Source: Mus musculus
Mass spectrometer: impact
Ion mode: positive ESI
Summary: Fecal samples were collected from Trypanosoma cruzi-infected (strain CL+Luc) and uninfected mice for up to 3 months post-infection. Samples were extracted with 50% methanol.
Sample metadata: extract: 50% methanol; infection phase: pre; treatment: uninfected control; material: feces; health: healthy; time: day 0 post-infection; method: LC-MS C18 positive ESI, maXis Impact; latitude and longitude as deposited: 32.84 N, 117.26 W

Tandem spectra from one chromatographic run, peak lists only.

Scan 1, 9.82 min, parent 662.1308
117.095 (100) | 447.293 (80) | 505.336 (70) | 389.253 (65) | 175.136 (65) | 563.378 (65) | 621.419 (62) | 609.385 (45) | 157.127 (41) | 99.085 (40) | 491.321 (38) | 233.177 (38) | 133.091 (37) | 377.215 (37)

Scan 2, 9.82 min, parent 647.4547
117.095 (100) | 447.295 (74) | 505.336 (69) | 175.137 (59) | 644.432 (58) | 389.253 (57) | 644.095 (48) | 563.376 (48) | 419.263 (44) | 621.422 (41) | 477.301 (40) | 89.065 (38) | 644.767 (37) | 361.220 (35)

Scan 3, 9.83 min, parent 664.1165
664.114 (100) | 447.294 (16) | 563.378 (11) | 117.095 (11) | 621.417 (11) | 389.253 (11) | 505.338 (10) | 461.293 (9) | 175.137 (9) | 432.273 (8) | 490.314 (8) | 133.091 (7) | 403.252 (6) | 99.085 (6)

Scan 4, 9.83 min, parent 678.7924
678.791 (100) | 447.295 (20) | 505.337 (15) | 389.253 (15) | 621.420 (15) | 563.378 (14) | 117.095 (14) | 175.136 (10) | 454.286 (10) | 396.245 (10) | 425.266 (9) | 512.328 (9) | 363.202 (8) | 233.177 (8)

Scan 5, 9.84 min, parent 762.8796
117.095 (100) | 447.294 (99) | 505.336 (89) | 175.136 (87) | 737.503 (86) | 679.462 (83) | 621.419 (78) | 496.332 (77) | 467.311 (75) | 389.253 (74) | 438.291 (73) | 563.376 (69) | 409.269 (69) | 525.354 (59)

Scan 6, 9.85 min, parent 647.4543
117.095 (100) | 447.295 (95) | 505.335 (81) | 175.136 (71) | 389.254 (68) | 621.419 (63) | 563.377 (59) | 623.399 (51) | 449.273 (40) | 391.233 (39) | 115.080 (36) | 233.178 (36) | 507.315 (35) | 157.125 (35)

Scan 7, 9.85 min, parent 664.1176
664.115 (100) | 447.293 (16) | 505.336 (14) | 389.251 (13) | 563.377 (11) | 621.418 (10) | 117.095 (10) | 461.295 (9) | 432.271 (9) | 403.251 (8) | 609.385 (8) | 377.217 (7) | 490.314 (7) | 438.290 (7)

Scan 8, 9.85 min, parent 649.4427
649.437 (100) | 447.295 (13) | 389.252 (13) | 505.334 (12) | 563.378 (10) | 439.280 (9) | 621.420 (9) | 117.095 (8) | 410.259 (8) | 175.137 (7) | 468.302 (7) | 623.402 (6) | 380.249 (6) | 497.322 (6)

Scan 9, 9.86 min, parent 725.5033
117.096 (100) | 175.137 (91) | 722.480 (79) | 133.090 (68) | 157.126 (66) | 115.080 (42) | 722.141 (39) | 233.177 (39) | 99.086 (38) | 722.817 (38) | 89.065 (38) | 177.117 (34) | 87.049 (34) | 651.428 (33)

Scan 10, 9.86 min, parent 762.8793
117.096 (100) | 447.294 (95) | 679.461 (87) | 737.504 (84) | 505.338 (83) | 467.310 (78) | 496.331 (78) | 438.289 (76) | 175.136 (74) | 621.420 (71) | 563.378 (69) | 409.268 (64) | 525.354 (61) | 389.253 (61)

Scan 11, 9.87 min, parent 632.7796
447.293 (100) | 117.096 (83) | 505.336 (79) | 389.255 (64) | 175.137 (59) | 621.418 (58) | 563.375 (54) | 405.247 (41) | 521.330 (40) | 347.206 (39) | 157.126 (39) | 629.757 (39) | 446.288 (38) | 87.049 (36)

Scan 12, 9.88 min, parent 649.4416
649.438 (100) | 447.294 (18) | 389.251 (15) | 505.335 (14) | 117.095 (12) | 563.377 (12) | 621.418 (10) | 175.136 (9) | 623.401 (8) | 381.239 (8) | 468.302 (8) | 410.259 (8) | 449.273 (8) | 497.322 (7)

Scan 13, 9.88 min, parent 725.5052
117.095 (100) | 175.136 (78) | 722.479 (62) | 722.149 (60) | 721.812 (55) | 133.090 (51) | 99.085 (47) | 233.177 (47) | 157.126 (41) | 505.334 (40) | 87.049 (39) | 115.080 (39) | 722.813 (39) | 563.372 (38)

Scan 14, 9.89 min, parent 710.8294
117.095 (100) | 175.136 (83) | 707.805 (83) | 707.469 (74) | 99.085 (54) | 157.126 (50) | 133.089 (50) | 115.080 (47) | 708.139 (44) | 233.177 (38) | 87.050 (37) | 177.117 (34) | 419.262 (33) | 593.390 (32)

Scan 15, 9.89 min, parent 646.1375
447.293 (100) | 643.759 (100) | 643.425 (94) | 389.253 (76) | 117.095 (73) | 505.333 (71) | 644.097 (68) | 563.377 (67) | 621.419 (67) | 623.399 (57) | 175.135 (55) | 391.231 (43) | 449.274 (42) | 381.237 (39)

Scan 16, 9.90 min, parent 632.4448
447.293 (100) | 389.252 (86) | 505.336 (80) | 117.095 (79) | 563.378 (70) | 621.420 (70) | 175.137 (65) | 463.290 (53) | 579.371 (43) | 521.333 (41) | 405.247 (39) | 233.179 (37) | 446.286 (36) | 347.208 (36)

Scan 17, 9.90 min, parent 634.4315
634.429 (100) | 447.294 (9) | 563.377 (8) | 505.336 (8) | 389.252 (7) | 621.421 (7) | 117.096 (6) | 175.137 (5) | 405.246 (5) | 417.266 (5) | 463.289 (4) | 579.373 (4) | 347.206 (4) | 475.309 (4)

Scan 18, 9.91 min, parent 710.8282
175.136 (100) | 707.469 (87) | 117.096 (82) | 133.091 (53) | 707.808 (48) | 505.331 (45) | 115.080 (40) | 679.455 (40) | 447.290 (40) | 99.085 (37) | 157.126 (37) | 563.378 (36) | 621.414 (36) | 177.116 (36)

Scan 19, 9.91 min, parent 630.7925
447.293 (100) | 505.337 (80) | 389.253 (74) | 563.380 (68) | 117.096 (65) | 621.418 (60) | 175.137 (54) | 405.247 (49) | 521.330 (42) | 579.370 (42) | 463.290 (39) | 446.288 (34) | 417.267 (33) | 157.126 (32)

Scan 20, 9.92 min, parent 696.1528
117.095 (100) | 693.130 (90) | 175.137 (78) | 133.090 (73) | 693.465 (61) | 692.796 (51) | 233.178 (50) | 157.126 (50) | 115.080 (45) | 99.086 (44) | 405.247 (42) | 463.289 (41) | 651.430 (40) | 177.116 (39)

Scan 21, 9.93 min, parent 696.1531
117.096 (100) | 175.136 (74) | 693.130 (64) | 157.127 (46) | 99.085 (44) | 133.090 (40) | 692.797 (39) | 115.080 (37) | 177.117 (36) | 233.178 (35) | 419.263 (35) | 389.253 (35) | 447.295 (35) | 637.413 (33)

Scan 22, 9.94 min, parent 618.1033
447.295 (100) | 117.095 (71) | 505.336 (71) | 389.254 (60) | 563.377 (53) | 419.264 (51) | 593.388 (46) | 535.343 (44) | 175.137 (40) | 477.304 (39) | 424.276 (36) | 361.222 (33) | 438.290 (29) | 233.179 (29)

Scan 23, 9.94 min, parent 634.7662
634.763 (100) | 447.294 (17) | 389.254 (12) | 505.336 (12) | 563.379 (10) | 621.420 (9) | 446.287 (9) | 417.267 (8) | 463.288 (7) | 405.247 (7) | 117.095 (7) | 409.270 (7) | 579.371 (6) | 313.202 (6)

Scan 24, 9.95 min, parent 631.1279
447.294 (100) | 389.253 (77) | 505.336 (76) | 117.095 (72) | 621.421 (65) | 563.377 (56) | 175.136 (47) | 463.288 (45) | 579.370 (45) | 405.248 (40) | 446.286 (38) | 417.266 (37) | 233.177 (33) | 521.331 (32)

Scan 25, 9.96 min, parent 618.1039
447.295 (100) | 389.255 (79) | 505.337 (75) | 117.095 (70) | 563.380 (67) | 593.388 (49) | 477.305 (49) | 535.347 (48) | 175.137 (47) | 419.265 (41) | 453.297 (40) | 482.316 (38) | 361.222 (34) | 424.272 (32)

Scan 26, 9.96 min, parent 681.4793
117.095 (100) | 175.136 (83) | 678.453 (76) | 679.454 (74) | 233.177 (58) | 505.333 (53) | 419.262 (47) | 389.254 (45) | 678.118 (43) | 678.790 (42) | 447.293 (42) | 405.248 (42) | 521.330 (40) | 115.080 (40)

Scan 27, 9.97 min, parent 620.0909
620.088 (100) | 447.295 (16) | 389.254 (12) | 505.336 (12) | 563.378 (10) | 419.264 (9) | 117.096 (9) | 477.305 (8) | 593.389 (7) | 424.275 (7) | 453.296 (6) | 313.201 (6) | 535.347 (6) | 395.254 (6)

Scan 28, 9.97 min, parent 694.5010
692.460 (100) | 692.125 (99) | 117.095 (97) | 175.137 (88) | 692.795 (85) | 563.377 (68) | 447.295 (67) | 505.335 (66) | 679.459 (59) | 389.253 (58) | 621.419 (55) | 133.090 (47) | 157.127 (46) | 233.178 (44)

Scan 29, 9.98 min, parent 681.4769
117.095 (100) | 679.458 (74) | 175.137 (69) | 447.294 (67) | 505.335 (52) | 563.375 (51) | 389.253 (50) | 621.417 (46) | 157.126 (44) | 678.451 (42) | 233.178 (42) | 99.086 (40) | 678.122 (40) | 593.388 (36)

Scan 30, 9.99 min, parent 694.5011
692.458 (100) | 117.095 (87) | 692.123 (85) | 692.791 (80) | 447.294 (70) | 175.136 (64) | 621.418 (58) | 563.376 (57) | 505.334 (55) | 389.253 (55) | 679.458 (48) | 99.085 (39) | 233.178 (39) | 133.090 (36)
